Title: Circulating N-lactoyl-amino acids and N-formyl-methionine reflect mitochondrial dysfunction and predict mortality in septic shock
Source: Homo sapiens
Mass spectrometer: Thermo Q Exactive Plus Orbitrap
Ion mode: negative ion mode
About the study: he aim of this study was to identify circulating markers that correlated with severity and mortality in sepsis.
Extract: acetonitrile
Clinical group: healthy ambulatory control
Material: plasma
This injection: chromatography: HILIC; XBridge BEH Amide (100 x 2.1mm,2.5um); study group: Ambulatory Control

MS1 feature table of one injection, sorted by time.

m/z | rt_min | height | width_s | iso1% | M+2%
631.241 | 3.81 | 1.1e5 | 5 | - | -
143.131 | 3.81 | 9.7e4 | 6 | - | -
158.871 | 3.81 | 9.6e4 | 15 | - | -
206.017 | 3.81 | 7.7e4 | 7 | - | -
190.018 | 3.81 | 6.7e4 | 7 | - | -
227.028 | 3.81 | 5.4e4 | 5 | - | -
127.897 | 3.81 | 3.7e4 | 19 | - | -
116.929 | 3.83 | 8.3e5 | 49 | - | -
194.906 | 3.83 | 8.2e5 | 14 | - | -
224.028 | 3.83 | 7.6e5 | 9 | - | -
315.042 | 3.83 | 7.0e5 | 9 | 11 | -
135.895 | 3.83 | 6.6e5 | 7 | - | -
160.936 | 3.83 | 6.1e5 | 5 | - | -
168.832 | 3.83 | 4.2e5 | 9 | - | -
253.093 | 3.83 | 3.5e5 | 9 | - | -
229.119 | 3.83 | 3.4e5 | 5 | - | -
174.964 | 3.83 | 3.0e5 | 23 | - | -
132.900 | 3.83 | 2.8e5 | 10 | - | -
300.019 | 3.83 | 2.5e5 | 5 | - | -
343.995 | 3.83 | 2.0e5 | 9 | - | -
233.084 | 3.83 | 2.0e5 | 9 | - | -
100.023 | 3.83 | 2.0e5 | 6 | - | -
214.997 | 3.83 | 1.8e5 | 17 | - | -
197.046 | 3.83 | 1.6e5 | 6 | - | -
262.039 | 3.83 | 1.6e5 | 5 | - | -
238.913 | 3.83 | 1.6e5 | 6 | - | -
159.939 | 3.83 | 1.6e5 | 7 | - | -
242.044 | 3.83 | 1.4e5 | 7 | - | -
195.906 | 3.83 | 1.3e5 | 11 | - | -
176.961 | 3.83 | 1.2e5 | 13 | - | -
144.103 | 3.83 | 1.0e5 | 7 | - | -
117.929 | 3.83 | 9.6e4 | 15 | - | -
183.016 | 3.83 | 9.4e4 | 5 | - | -
333.023 | 3.83 | 8.9e4 | 6 | - | -
102.064 | 3.83 | 8.9e4 | 20 | - | -
248.064 | 3.83 | 8.7e4 | 9 | - | -
401.182 | 3.83 | 8.1e4 | 6 | - | -
170.829 | 3.83 | 8.0e4 | 9 | - | -
193.072 | 3.83 | 7.9e4 | 6 | - | -
220.061 | 3.83 | 7.9e4 | 6 | - | -
227.104 | 3.83 | 7.4e4 | 5 | - | -
173.968 | 3.83 | 7.2e4 | 21 | - | -
275.036 | 3.83 | 6.4e4 | 11 | - | -
165.838 | 3.83 | 6.2e4 | 12 | - | -
275.982 | 3.83 | 6.2e4 | 18 | - | -
163.840 | 3.83 | 5.5e4 | 14 | - | -
132.946 | 3.83 | 4.5e4 | 7 | - | -
142.999 | 3.83 | 4.4e4 | 6 | - | -
112.896 | 3.83 | 4.0e4 | 6 | - | -
152.884 | 3.85 | 8.3e5 | 11 | - | -
511.291 | 3.85 | 7.2e5 | 5 | 31 | -
336.073 | 3.85 | 5.0e5 | 5 | - | -
181.072 | 3.85 | 4.8e5 | 7 | - | -
213.017 | 3.85 | 4.0e5 | 7 | - | -
98.967 | 3.85 | 3.9e5 | 18 | - | -
158.021 | 3.85 | 3.6e5 | 11 | - | -
220.971 | 3.85 | 3.6e5 | 12 | - | -
121.051 | 3.85 | 3.4e5 | 9 | - | -
258.992 | 3.85 | 3.3e5 | 5 | - | -
157.027 | 3.85 | 3.3e5 | 9 | - | -
115.015 | 3.85 | 3.2e5 | 14 | - | -
147.047 | 3.85 | 3.1e5 | 7 | - | -
294.993 | 3.85 | 3.1e5 | 10 | - | -
268.054 | 3.85 | 3.0e5 | 6 | - | -
251.095 | 3.85 | 2.9e5 | 6 | - | -
219.037 | 3.85 | 2.8e5 | 7 | - | -
355.068 | 3.85 | 2.8e5 | 5 | - | -
276.978 | 3.85 | 2.7e5 | 12 | - | -
137.892 | 3.85 | 1.9e5 | 9 | - | -
231.028 | 3.85 | 1.7e5 | 10 | - | -
186.077 | 3.85 | 1.6e5 | 8 | - | -
222.968 | 3.85 | 1.5e5 | 10 | - | -
261.001 | 3.85 | 1.4e5 | 6 | - | -
235.069 | 3.85 | 1.4e5 | 7 | - | -
267.073 | 3.85 | 1.4e5 | 6 | - | -
161.842 | 3.85 | 1.4e5 | 14 | - | -
371.105 | 3.85 | 1.4e5 | 11 | - | -
159.024 | 3.85 | 1.3e5 | 9 | - | -
303.050 | 3.85 | 1.3e5 | 7 | - | -
159.845 | 3.85 | 1.2e5 | 15 | - | -
278.975 | 3.85 | 1.1e5 | 13 | - | -
251.945 | 3.85 | 1.0e5 | 39 | - | -
168.858 | 3.85 | 9.3e4 | 9 | - | -
128.999 | 3.85 | 9.2e4 | 6 | - | -
221.034 | 3.85 | 7.9e4 | 6 | - | -
293.998 | 3.85 | 7.1e4 | 9 | - | -
146.051 | 3.85 | 6.8e4 | 6 | - | -
173.057 | 3.85 | 5.7e4 | 16 | - | -
277.978 | 3.85 | 5.5e4 | 11 | - | -
235.106 | 3.85 | 5.3e4 | 6 | - | -
267.124 | 3.85 | 5.3e4 | 5 | - | -
233.025 | 3.85 | 5.1e4 | 12 | - | -
300.067 | 3.85 | 5.1e4 | 6 | - | -
442.142 | 3.85 | 5.0e4 | 9 | - | -
114.031 | 3.85 | 4.8e4 | 11 | - | -
277.096 | 3.85 | 4.7e4 | 11 | - | -
150.887 | 3.87 | 8.1e5 | 11 | - | -
210.842 | 3.87 | 5.9e5 | 9 | - | -
208.845 | 3.87 | 4.4e5 | 9 | - | -
269.067 | 3.87 | 4.4e5 | 5 | - | -
300.182 | 3.87 | 3.9e5 | 4 | - | -
191.073 | 3.87 | 3.1e5 | 6 | - | -
295.121 | 3.87 | 3.1e5 | 5 | - | -
212.840 | 3.87 | 3.0e5 | 9 | - | -
263.095 | 3.87 | 3.0e5 | 4 | - | -
154.881 | 3.87 | 2.9e5 | 9 | - | -
249.061 | 3.87 | 2.6e5 | 5 | - | -
284.775 | 3.87 | 2.3e5 | 9 | - | -
225.113 | 3.87 | 1.8e5 | 4 | - | -
308.078 | 3.87 | 1.8e5 | 5 | - | -
286.772 | 3.87 | 1.7e5 | 9 | - | -
282.778 | 3.87 | 1.5e5 | 8 | - | -
307.121 | 3.87 | 1.4e5 | 5 | - | -
226.816 | 3.87 | 1.2e5 | 9 | - | -
191.067 | 3.87 | 1.2e5 | 8 | - | -
227.050 | 3.87 | 1.0e5 | 5 | - | -
280.129 | 3.87 | 9.1e4 | 5 | - | -
130.087 | 3.87 | 8.8e4 | 9 | - | -
224.819 | 3.87 | 8.0e4 | 9 | - | -
188.056 | 3.87 | 8.0e4 | 8 | - | -
153.869 | 3.87 | 7.5e4 | 9 | - | -
214.837 | 3.87 | 7.1e4 | 8 | - | -
166.861 | 3.87 | 6.9e4 | 10 | - | -
162.023 | 3.87 | 6.8e4 | 5 | - | -
476.183 | 3.87 | 6.7e4 | 10 | - | -
402.690 | 3.87 | 6.3e4 | 8 | - | -
175.001 | 3.87 | 6.2e4 | 9 | - | -
228.813 | 3.87 | 5.9e4 | 9 | - | -
444.674 | 3.87 | 5.7e4 | 9 | - | -
155.866 | 3.87 | 5.6e4 | 6 | - | -
140.913 | 3.87 | 5.3e4 | 11 | - | -
199.001 | 3.87 | 5.2e4 | 12 | - | -
259.113 | 3.87 | 4.9e4 | 6 | - | -
127.040 | 3.87 | 4.2e4 | 8 | - | -
132.020 | 3.87 | 4.1e4 | 19 | - | -
268.801 | 3.90 | 8.2e5 | 9 | - | -
270.798 | 3.90 | 5.4e5 | 10 | - | -
266.804 | 3.90 | 5.4e5 | 9 | - | -
525.271 | 3.90 | 4.0e5 | 6 | 32 | -
169.834 | 3.90 | 3.7e5 | 15 | - | -
167.837 | 3.90 | 3.0e5 | 15 | - | -
399.166 | 3.90 | 2.4e5 | 5 | - | -
326.760 | 3.90 | 2.3e5 | 9 | - | -
272.795 | 3.90 | 2.2e5 | 9 | - | -
225.098 | 3.90 | 2.0e5 | 8 | - | -
84.951 | 3.90 | 2.0e5 | 49 | - | -
328.757 | 3.90 | 1.8e5 | 9 | - | -
251.129 | 3.90 | 1.6e5 | 6 | - | -
173.004 | 3.90 | 1.5e5 | 14 | - | -
324.763 | 3.90 | 1.2e5 | 8 | - | -
384.719 | 3.90 | 1.1e5 | 8 | - | -
386.716 | 3.90 | 9.8e4 | 8 | - | -
342.734 | 3.90 | 9.1e4 | 10 | - | -
330.754 | 3.90 | 8.8e4 | 8 | - | -
344.731 | 3.90 | 8.5e4 | 8 | - | -
227.129 | 3.90 | 8.0e4 | 4 | - | -
190.077 | 3.90 | 7.5e4 | 5 | - | -
311.098 | 3.90 | 6.9e4 | 5 | - | -
247.076 | 3.90 | 6.7e4 | 4 | - | -
288.769 | 3.90 | 6.3e4 | 8 | - | -
173.829 | 3.90 | 5.7e4 | 14 | - | -
400.692 | 3.90 | 5.4e4 | 6 | - | -
460.648 | 3.90 | 5.3e4 | 6 | - | -
329.153 | 3.90 | 5.1e4 | 6 | - | -
382.722 | 3.90 | 4.9e4 | 6 | - | -
129.092 | 3.90 | 4.8e4 | 19 | - | -
340.737 | 3.90 | 4.7e4 | 6 | - | -
196.843 | 3.90 | 3.4e4 | 15 | - | -
458.652 | 3.90 | 3.3e4 | 5 | - | -
87.045 | 3.92 | 5.2e5 | 6 | - | -
241.145 | 3.92 | 3.8e5 | 5 | - | -
197.808 | 3.92 | 3.6e5 | 13 | - | -
231.064 | 3.92 | 3.4e5 | 6 | - | -
195.811 | 3.92 | 2.7e5 | 13 | - | -
171.832 | 3.92 | 1.9e5 | 14 | - | -
199.805 | 3.92 | 1.8e5 | 14 | - | -
114.936 | 3.92 | 1.1e5 | 22 | - | -
233.061 | 3.92 | 1.1e5 | 6 | - | -
321.064 | 3.92 | 5.5e4 | 6 | - | -
365.090 | 3.92 | 3.9e4 | 5 | - | -
242.985 | 3.92 | 3.9e4 | 19 | - | -
142.910 | 3.92 | 3.5e4 | 11 | - | -
191.108 | 3.92 | 3.2e4 | 11 | - | -
325.081 | 3.94 | 2.1e5 | 8 | - | -
195.087 | 3.94 | 1.5e5 | 8 | - | -
229.145 | 3.94 | 1.0e5 | 5 | - | -
327.079 | 3.94 | 6.0e4 | 6 | - | -
141.011 | 3.94 | 4.1e4 | 11 | - | -
130.931 | 3.94 | 4.0e4 | 10 | - | -
214.884 | 3.94 | 3.3e4 | 6 | - | -
99.046 | 3.96 | 6.2e5 | 5 | - | -
155.002 | 3.96 | 6.0e5 | 16 | - | -
160.062 | 3.96 | 1.6e5 | 5 | - | -
186.978 | 3.96 | 6.0e4 | 6 | - | -
232.976 | 3.98 | 4.8e5 | 6 | - | -
485.076 | 3.98 | 3.9e5 | 9 | 20 | -
257.819 | 3.98 | 7.8e4 | 5 | - | -
255.822 | 3.98 | 7.1e4 | 5 | - | -
250.835 | 3.98 | 6.8e4 | 5 | - | -
132.921 | 3.98 | 6.6e4 | 8 | - | -
